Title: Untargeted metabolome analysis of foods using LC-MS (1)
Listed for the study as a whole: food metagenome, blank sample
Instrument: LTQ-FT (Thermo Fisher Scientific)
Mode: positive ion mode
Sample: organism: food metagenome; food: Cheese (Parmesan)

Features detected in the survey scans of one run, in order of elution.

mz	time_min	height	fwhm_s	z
708.518	100.53	1.8e5	45	-
327.254	100.53	1.0e5	30	-
820.634	100.53	4.0e4	33	-
956.635	100.53	2.7e4	21	-
594.582	100.53	2.6e4	52	-
952.595	100.53	2.0e4	29	-
587.504	100.53	1.9e4	24	-
847.746	100.53	1.8e4	28	-
687.453	100.53	1.6e4	92	-
819.619	100.53	1.5e4	19	-
900.679	100.59	1.1e5	102	-
394.590	100.59	2.4e4	53	-
618.510	100.59	2.0e4	15	-
731.574	100.59	1.8e4	24	-
547.363	100.59	1.6e4	24	-
919.079	100.59	1.6e4	49	-
769.597	100.66	3.8e4	49	-
719.519	100.66	2.7e4	53	-
303.232	100.66	2.3e4	35	-
908.564	100.74	1.7e4	35	-
639.539	100.80	4.4e5	24	1
733.509	100.80	1.3e5	81	1
778.522	100.80	1.2e5	60	-
717.505	100.80	7.2e4	27	1
760.455	100.80	2.2e4	25	-
726.471	100.80	1.6e4	41	-
496.341	100.86	6.8e4	92	1
591.499	100.86	5.0e4	300	-
922.681	100.86	4.1e4	15	-
610.561	100.86	2.5e4	58	-
618.519	100.86	2.3e4	41	-
330.247	100.86	1.9e4	25	-
951.832	100.90	1.5e5	33	1
885.777	100.90	6.6e4	102	1
380.316	100.90	4.9e4	12	-
720.595	100.90	4.2e4	155	-
747.091	100.90	3.8e4	33	-
975.733	100.90	3.0e4	27	-
873.780	100.90	2.4e4	15	-
408.278	100.90	2.0e4	24	-
